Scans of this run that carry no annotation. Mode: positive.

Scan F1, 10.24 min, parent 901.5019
Top, 50-100%:
901.501
Mid, 5-20%:
175.130, 283.266, 284.267, 447.341, 591.457, 799.436, 883.682, 897.656, 897.741, 898.643, 898.698, 898.756, 899.481, 899.591, 899.666, 899.708
Low, 0-5%:
89.062, 111.119, 117.092, 133.087, 135.117, 149.130, 177.114, 217.196, 372.205, 530.371, 670.457

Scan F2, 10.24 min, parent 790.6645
Top, 50-100%:
309.276
High, 20-50%:
310.280, 365.134
Mid, 5-20%:
107.092, 109.101, 144.095, 201.164, 217.193, 227.238, 233.185, 265.145, 265.209, 291.237, 311.270, 311.294, 312.305, 317.199, 337.107, 353.298, 366.141, 367.142, 424.383, 499.384, 777.615, 787.531, 787.615, 788.592, 790.667

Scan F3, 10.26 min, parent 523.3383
Top, 50-100%:
523.334
Mid, 5-20%:
137.097, 149.129, 171.141, 381.341
Low, 0-5%:
163.075, 171.124, 177.163, 183.111, 209.153, 242.151, 271.078, 320.224, 325.154, 329.245, 357.278, 389.334, 502.369, 521.409, 521.483

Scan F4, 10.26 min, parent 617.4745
Top, 50-100%:
335.219
High, 20-50%:
83.089, 109.098, 133.084, 136.129, 149.074, 153.130, 155.138, 165.131, 173.152, 174.125, 181.078, 195.089, 233.177, 249.146, 261.137, 269.255, 311.292, 317.207, 323.187, 329.178, 337.077, 365.141, 461.817, 614.431, 614.494, 615.426, 615.470

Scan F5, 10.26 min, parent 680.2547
Top, 50-100%:
365.135
High, 20-50%:
337.103, 366.138
Mid, 5-20%:
283.264, 338.110
Low, 0-5%:
140.042, 147.116, 155.176, 163.073, 227.180, 231.175, 243.098, 251.181, 261.238, 263.094, 279.229, 284.263, 326.184, 337.274, 339.112, 351.727, 357.201, 365.322, 367.142, 613.461, 677.537, 678.503, 678.549

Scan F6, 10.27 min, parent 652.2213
Top, 50-100%:
337.103
High, 20-50%:
338.109
Mid, 5-20%:
649.501, 650.500
Low, 0-5%:
194.083, 241.101, 261.121, 336.978, 337.342, 339.115, 343.222, 397.302, 451.389

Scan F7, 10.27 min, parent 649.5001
Top, 50-100%:
337.104
Mid, 5-20%:
338.108, 649.500
Low, 0-5%:
83.087, 133.102, 181.993, 190.024, 243.089, 283.263, 297.282, 337.198, 339.103, 349.196, 353.262, 358.227, 363.242, 517.370, 645.500, 647.408, 647.482, 647.507

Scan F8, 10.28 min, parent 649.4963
Top, 50-100%:
337.103
High, 20-50%:
649.499
Mid, 5-20%:
338.103
Low, 0-5%:
137.127, 147.116, 153.091, 189.170, 213.113, 219.061, 297.271, 309.384, 335.215, 338.159, 338.226, 339.105, 503.338, 507.352, 607.459, 646.529, 647.474, 647.513

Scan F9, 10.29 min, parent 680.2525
Top, 50-100%:
365.135
High, 20-50%:
337.104
Mid, 5-20%:
338.107, 366.140
Low, 0-5%:
133.087, 203.190, 207.088, 221.155, 233.094, 236.169, 244.116, 261.112, 267.118, 283.262, 302.218, 327.262, 339.109, 366.184, 367.145, 393.301, 411.390, 465.155, 583.395, 621.451, 646.495, 677.494, 678.473, 678.595

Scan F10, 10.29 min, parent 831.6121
Top, 50-100%:
233.174, 309.276, 829.550, 829.627
High, 20-50%:
117.090, 157.121, 173.116, 175.134, 252.192, 262.187, 291.219, 302.207, 337.104, 447.288, 448.305, 564.371, 621.427, 763.557, 790.621, 827.605, 828.544, 828.688
Mid, 5-20%:
221.148, 349.260, 389.218, 505.346, 614.450, 796.546

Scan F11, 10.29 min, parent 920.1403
Top, 50-100%:
305.246, 920.140
High, 20-50%:
309.283, 365.122, 513.392, 557.413, 917.672
Mid, 5-20%:
125.097, 206.140, 217.161, 282.199, 295.229, 299.237, 302.720, 315.178, 359.201, 398.385, 414.378, 422.956, 509.782, 558.429, 580.480, 585.425, 751.523, 846.096, 916.679, 916.765, 917.770

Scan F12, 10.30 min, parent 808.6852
Top, 50-100%:
184.073, 283.263
High, 20-50%:
284.266
Mid, 5-20%:
133.086, 808.688
Low, 0-5%:
99.084, 117.091, 141.093, 151.111, 163.085, 177.110, 183.212, 185.077, 187.161, 199.167, 221.137, 262.254, 271.277, 311.293, 337.235, 365.131, 366.139, 415.345, 491.385, 497.357, 515.372, 805.613, 806.574

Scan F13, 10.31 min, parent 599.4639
Top, 50-100%:
597.448, 599.460
High, 20-50%:
317.168, 317.204, 319.187, 319.219
Mid, 5-20%:
138.097, 161.131, 163.113, 169.088, 173.136, 183.101, 245.152, 273.145, 279.205, 295.237, 297.255, 297.282, 303.202, 315.167, 320.229, 337.099, 365.132, 372.249, 427.368, 465.360, 596.457, 596.497

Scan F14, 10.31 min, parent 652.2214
Top, 50-100%:
337.104
High, 20-50%:
338.108
Mid, 5-20%:
649.497, 650.503
Low, 0-5%:
141.089, 166.126, 233.116, 300.291, 337.227, 339.112, 355.270, 365.132, 634.447, 649.382, 650.454

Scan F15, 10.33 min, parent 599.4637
Top, 50-100%:
599.463
High, 20-50%:
597.454
Mid, 5-20%:
161.136, 215.126, 317.206, 318.218, 319.183, 319.220, 320.225, 365.131, 596.449
Low, 0-5%:
83.096, 119.090, 137.130, 163.115, 163.144, 177.123, 193.125, 225.084, 232.203, 261.122, 301.178, 317.164, 318.172, 337.094, 408.372, 487.332, 505.320

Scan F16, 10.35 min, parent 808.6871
Top, 50-100%:
184.074, 283.263
Mid, 5-20%:
284.266, 806.566, 808.683
Low, 0-5%:
89.061, 93.070, 115.109, 125.130, 133.086, 175.138, 177.118, 183.209, 184.165, 184.211, 185.073, 186.080, 199.165, 271.260, 283.335, 285.266, 327.288, 337.102, 365.133, 415.345, 564.413, 805.565, 805.607

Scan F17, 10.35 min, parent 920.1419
Top, 50-100%:
305.244, 557.415, 920.135
High, 20-50%:
95.088, 221.124, 322.163, 362.235, 365.158, 513.388, 558.426, 917.682, 918.634
Mid, 5-20%:
151.079, 158.961, 179.156, 201.171, 243.204, 279.231, 283.169, 337.108, 340.221, 421.332, 464.332, 573.440, 579.488, 601.342, 916.732, 917.760

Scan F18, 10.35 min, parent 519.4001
Top, 50-100%:
235.130
High, 20-50%:
233.114, 519.404
Mid, 5-20%:
107.085, 134.990, 167.148, 172.123, 172.143, 183.114, 236.133, 284.091, 314.947, 516.362, 516.391, 517.390
Low, 0-5%:
106.072, 125.096, 159.117, 161.094, 171.141, 185.149, 199.145, 217.116, 251.892, 319.226, 327.223, 452.318

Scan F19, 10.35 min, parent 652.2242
Top, 50-100%:
337.102
High, 20-50%:
338.109
Mid, 5-20%:
649.501, 650.503
Low, 0-5%:
89.059, 147.124, 195.174, 213.149, 336.190, 339.108, 353.261, 355.313, 465.359, 523.407, 649.402, 650.598

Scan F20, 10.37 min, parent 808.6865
Top, 50-100%:
184.074, 283.262
Mid, 5-20%:
284.266, 806.583, 808.684
Low, 0-5%:
117.090, 125.002, 133.086, 143.096, 161.134, 175.144, 177.111, 183.211, 185.075, 211.170, 221.140, 283.333, 284.228, 285.261, 287.199, 291.234, 313.166, 327.294, 365.138, 427.318, 471.412, 515.367, 805.650

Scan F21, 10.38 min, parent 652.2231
Top, 50-100%:
337.103
High, 20-50%:
338.105
Mid, 5-20%:
649.494
Low, 0-5%:
113.096, 179.181, 191.146, 199.145, 282.281, 321.235, 339.106, 638.598, 650.493

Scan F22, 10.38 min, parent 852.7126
Top, 50-100%:
283.262
High, 20-50%:
284.264, 852.712
Mid, 5-20%:
133.085, 149.094, 283.174, 305.254, 849.491, 849.602, 850.507
Low, 0-5%:
135.120, 177.117, 199.162, 279.225, 285.272, 291.165, 293.124, 323.251, 333.406, 337.108, 415.349, 461.343, 581.411, 693.607, 720.551, 849.686, 850.592, 850.680

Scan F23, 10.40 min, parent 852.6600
Top, 50-100%:
283.246
High, 20-50%:
284.248, 852.657
Mid, 5-20%:
117.083, 145.092, 175.119, 177.100, 227.223, 278.209, 307.245, 413.357, 491.358, 567.392, 849.514, 850.627
Low, 0-5%:
113.055, 123.074, 186.115, 216.158, 261.199, 277.197, 339.169, 365.106, 431.312, 595.379, 653.426, 692.613, 715.440

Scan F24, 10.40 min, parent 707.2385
Top, 50-100%:
365.115
High, 20-50%:
366.120
Mid, 5-20%:
255.215, 311.272, 367.119, 705.476
Low, 0-5%:
111.108, 117.080, 124.113, 143.095, 183.158, 201.116, 233.162, 309.256, 310.262, 337.084, 389.278, 397.271, 408.284, 421.224, 426.201, 441.256, 472.306, 501.323, 526.311, 625.883, 649.459, 692.632

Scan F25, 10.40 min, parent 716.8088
Top, 50-100%:
233.160, 283.243
High, 20-50%:
117.084, 157.112, 175.122, 291.199, 483.326, 714.502
Mid, 5-20%:
99.071, 101.090, 115.068, 137.099, 195.134, 215.129, 244.151, 284.249, 313.175, 337.080, 349.231, 367.249, 389.229, 447.265, 456.284, 558.386, 617.446, 621.427, 674.457, 713.511

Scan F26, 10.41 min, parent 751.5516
Top, 50-100%:
751.557
High, 20-50%:
311.274, 749.528
Mid, 5-20%:
83.048, 97.099, 149.124, 184.063, 195.084, 207.155, 251.112, 309.256, 310.262, 312.281, 313.287, 337.083, 337.241, 342.200, 443.298, 453.334, 457.280, 464.326, 465.329, 518.360, 726.122, 727.228, 748.625, 749.468, 749.613

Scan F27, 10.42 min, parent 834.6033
Top, 50-100%:
309.242
High, 20-50%:
310.245, 834.604
Mid, 5-20%:
133.074, 271.228, 311.252, 830.539
Low, 0-5%:
107.079, 109.090, 151.133, 177.094, 221.112, 227.100, 239.064, 239.128, 273.224, 274.229, 277.179, 337.076, 483.316, 517.260, 519.254, 519.326, 521.380, 796.455, 830.988, 831.524, 832.558

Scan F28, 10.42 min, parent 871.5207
Top, 50-100%:
868.600, 871.528
High, 20-50%:
117.077, 157.102, 175.113, 186.102, 215.122, 233.148, 234.148, 273.151, 291.180, 292.187, 389.202, 447.248, 523.321, 708.570, 867.606, 868.517, 869.067, 869.515, 869.597, 869.991
Mid, 5-20%:
264.154, 408.253, 556.343, 564.308, 622.373, 709.566

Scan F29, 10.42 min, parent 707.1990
Top, 50-100%:
365.091
Mid, 5-20%:
311.254, 366.092
Low, 0-5%:
109.092, 121.084, 149.079, 159.100, 175.114, 189.104, 195.128, 233.143, 243.072, 267.122, 283.224, 293.212, 310.243, 312.265, 367.100, 419.189, 441.280, 448.222, 641.407, 643.447, 703.399, 703.428, 704.422, 705.412, 705.463

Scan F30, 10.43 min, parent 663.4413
Top, 50-100%:
663.434
High, 20-50%:
311.258
Mid, 5-20%:
107.073, 109.088, 111.068, 149.114, 173.128, 185.128, 195.075, 233.051, 255.198, 283.222, 287.119, 325.162, 337.223, 340.945, 385.185, 399.272, 423.266, 542.264, 660.420, 661.377, 661.446
Low, 0-5%:
151.095, 161.110, 210.127, 218.908, 644.519

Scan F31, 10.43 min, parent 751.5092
Top, 50-100%:
751.511
High, 20-50%:
311.256, 312.265, 749.477
Mid, 5-20%:
89.051, 109.052, 143.053, 184.052, 193.141, 207.116, 225.086, 228.162, 231.181, 245.194, 267.183, 310.248, 326.191, 337.217, 351.264, 359.267, 373.330, 423.317, 455.266, 457.269, 472.256, 726.074, 748.548, 749.353

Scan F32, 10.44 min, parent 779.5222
Top, 50-100%:
779.524
High, 20-50%:
777.506
Mid, 5-20%:
184.061, 325.236, 337.068, 465.322, 776.491
Low, 0-5%:
111.067, 117.076, 133.070, 137.083, 153.078, 174.922, 183.115, 239.124, 244.133, 279.203, 307.228, 324.126, 335.176, 338.073, 349.174, 448.256, 467.326, 525.278, 527.723, 563.313, 719.370

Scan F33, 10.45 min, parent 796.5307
Top, 50-100%:
793.503, 796.537
High, 20-50%:
227.173, 499.318, 794.512
Mid, 5-20%:
139.054, 181.066, 183.189, 217.094, 221.127, 247.086, 272.141, 309.240, 310.250, 311.141, 311.247, 349.087, 414.261, 474.197, 500.320, 501.289, 503.166, 503.286, 600.506, 639.272, 663.368, 792.528, 792.599

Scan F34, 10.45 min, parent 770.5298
Top, 50-100%:
770.532
High, 20-50%:
199.143, 768.527
Mid, 5-20%:
89.040, 95.074, 111.106, 121.053, 147.098, 165.070, 179.121, 193.140, 204.161, 217.168, 260.214, 271.237, 277.185, 283.227, 284.230, 285.235, 293.178, 411.333, 447.235, 474.772, 479.224, 599.395, 766.578, 767.478, 768.410

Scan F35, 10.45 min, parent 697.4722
Top, 50-100%:
697.474
High, 20-50%:
695.449, 695.480
Mid, 5-20%:
121.050, 127.102, 136.106, 262.209, 307.222, 309.237, 320.356, 343.213, 385.219, 513.319, 532.227, 592.399, 642.405, 694.441, 694.520
Low, 0-5%:
211.138, 221.088, 259.181, 261.178, 297.209, 394.312, 405.353, 420.334, 498.319, 663.409

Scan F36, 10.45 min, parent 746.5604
Top, 50-100%:
309.241
High, 20-50%:
310.249, 311.255
Mid, 5-20%:
99.077, 163.081, 244.188, 291.192, 465.274, 465.315, 678.525, 726.075, 743.476, 744.488, 746.558
Low, 0-5%:
111.111, 151.093, 152.134, 191.119, 273.188, 281.240, 315.245, 327.202, 348.724, 353.185, 433.194, 450.378, 679.532, 726.412

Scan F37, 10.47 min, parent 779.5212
Top, 50-100%:
777.508, 779.525
Mid, 5-20%:
86.099, 111.104, 158.942, 161.120, 184.046, 195.096, 201.135, 221.110, 233.145, 243.183, 281.210, 283.147, 293.208, 307.224, 313.195, 325.234, 337.064, 447.242, 457.218, 465.315, 483.329, 725.411, 775.492
Low, 0-5%:
193.141, 283.237, 387.289

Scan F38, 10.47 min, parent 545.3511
Top, 50-100%:
261.116
High, 20-50%:
545.354
Mid, 5-20%:
145.084, 161.110, 262.117, 337.056, 387.239, 542.399
Low, 0-5%:
109.086, 149.113, 186.073, 218.061, 235.115, 249.099, 263.093, 263.137, 279.129, 283.224, 289.144, 317.171, 358.170, 389.263, 409.259, 417.289, 543.423

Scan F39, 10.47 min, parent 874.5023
Top, 50-100%:
871.020, 871.520, 872.022, 874.499
High, 20-50%:
117.076, 157.102, 175.110, 186.102, 233.149, 244.136, 273.151, 291.181, 302.174, 331.184, 360.204, 389.204, 390.206, 447.235, 505.274, 563.315, 679.380, 737.411, 795.448, 853.466, 872.519
Mid, 5-20%:
115.062, 197.091, 872.569

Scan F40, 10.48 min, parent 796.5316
Top, 50-100%:
227.173, 796.533
High, 20-50%:
793.495, 794.500
Mid, 5-20%:
135.059, 162.112, 173.112, 181.098, 215.164, 228.181, 243.148, 262.210, 265.180, 271.196, 287.041, 310.247, 323.221, 337.063, 354.191, 355.206, 365.098, 481.311, 485.249, 500.315, 516.338, 600.498, 794.589, 794.933

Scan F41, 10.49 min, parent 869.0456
Top, 50-100%:
117.077, 175.112, 233.147, 291.184
High, 20-50%:
157.102, 186.101, 206.114, 215.135, 244.136, 262.164, 273.152, 302.170, 367.227, 389.205, 447.244, 505.276, 563.313, 621.340, 679.381, 737.422, 795.449, 869.047
Mid, 5-20%:
159.120, 215.119, 299.690, 309.187, 465.288, 674.413

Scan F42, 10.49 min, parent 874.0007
Top, 50-100%:
871.020, 871.524, 873.999
High, 20-50%:
117.077, 157.102, 175.111, 186.101, 233.146, 244.134, 505.269, 621.336, 679.375, 872.024
Mid, 5-20%:
159.120, 206.115, 215.123, 273.153, 291.181, 302.169, 331.184, 360.206, 389.204, 447.248, 563.308, 737.417, 738.416, 795.450, 853.479

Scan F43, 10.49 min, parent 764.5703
Top, 50-100%:
283.229
High, 20-50%:
284.232
Mid, 5-20%:
764.576
Low, 0-5%:
117.073, 125.084, 126.125, 133.072, 165.101, 203.157, 238.168, 285.228, 294.832, 367.306, 415.295, 421.298, 453.244, 547.389, 621.337, 761.475, 762.503

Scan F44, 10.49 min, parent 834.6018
Top, 50-100%:
309.240
High, 20-50%:
310.243
Mid, 5-20%:
831.555, 834.603
Low, 0-5%:
117.078, 127.134, 147.106, 151.093, 175.112, 177.097, 179.105, 183.090, 184.051, 185.092, 271.231, 279.196, 293.173, 309.298, 311.249, 315.247, 349.222, 489.324, 520.266, 537.272, 549.375, 725.741, 832.525, 832.584

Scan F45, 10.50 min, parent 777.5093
Top, 50-100%:
777.506
High, 20-50%:
337.063
Mid, 5-20%:
133.068, 175.113, 184.055, 213.144, 323.218, 465.318, 481.307, 483.326, 775.498
Low, 0-5%:
115.062, 161.114, 186.103, 221.105, 233.146, 257.072, 279.197, 331.178, 338.069, 341.270, 389.205, 456.265, 496.263, 621.340, 774.450, 774.534, 775.567

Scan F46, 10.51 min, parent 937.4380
Top, 50-100%:
937.438
High, 20-50%:
935.424
Low, 0-5%:
109.089, 113.050, 139.092, 177.089, 279.203, 287.199, 295.201, 305.212, 306.208, 307.228, 309.238, 394.979, 395.976, 412.983, 413.987, 414.991, 437.280, 469.037, 470.050, 513.333, 514.326, 526.113, 557.351, 581.145, 582.157, 868.574

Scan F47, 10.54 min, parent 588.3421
Top, 50-100%:
233.144, 389.208, 447.244, 496.275, 505.281, 563.302, 585.388
High, 20-50%:
107.058, 115.065, 117.076, 133.074, 157.106, 159.095, 186.098, 291.187, 302.167, 317.137, 331.172, 351.690, 380.706, 409.207, 438.238, 438.739, 448.237, 506.280, 525.289, 561.288, 586.368

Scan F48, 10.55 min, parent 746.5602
Top, 50-100%:
309.240
High, 20-50%:
310.245
Mid, 5-20%:
311.257, 312.254, 726.070, 743.487
Low, 0-5%:
107.059, 113.117, 125.078, 133.074, 139.095, 151.091, 184.054, 193.105, 215.128, 225.141, 279.203, 289.230, 337.061, 337.237, 365.098, 445.234, 465.335, 467.759, 579.375, 678.513, 681.446, 691.493

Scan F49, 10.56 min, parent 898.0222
Top, 50-100%:
305.209, 898.024
High, 20-50%:
513.332, 557.354, 894.605, 895.610
Mid, 5-20%:
115.074, 117.077, 152.098, 160.102, 163.133, 187.077, 189.101, 282.154, 306.210, 311.253, 318.167, 359.704, 362.697, 437.274, 514.346, 553.381, 558.357, 759.497, 891.995, 894.524, 895.470, 896.468

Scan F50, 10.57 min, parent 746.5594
Top, 50-100%:
309.239
High, 20-50%:
310.246, 311.256
Mid, 5-20%:
365.091, 679.512, 743.487, 746.562
Low, 0-5%:
135.096, 146.086, 151.016, 177.095, 226.125, 239.121, 289.177, 337.066, 346.154, 353.268, 365.056, 372.242, 397.337, 421.277, 445.173, 639.819, 678.539, 726.093, 726.755, 742.500, 744.487

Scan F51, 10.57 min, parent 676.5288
Top, 50-100%:
337.063, 365.093
High, 20-50%:
283.229
Mid, 5-20%:
284.230, 366.099, 673.449
Low, 0-5%:
88.065, 123.106, 177.094, 191.082, 233.039, 243.063, 262.161, 266.134, 267.204, 269.235, 310.278, 336.216, 338.063, 338.079, 361.193, 438.250, 538.419, 603.338, 639.391, 674.422, 674.480, 676.521

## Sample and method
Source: Homo sapiens
Instrument: maXis
Study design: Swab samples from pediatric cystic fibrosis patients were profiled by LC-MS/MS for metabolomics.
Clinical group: pediatric cystic fibrosis
Method: maXis LC-MS/MS
Project: Pediatric CF samples
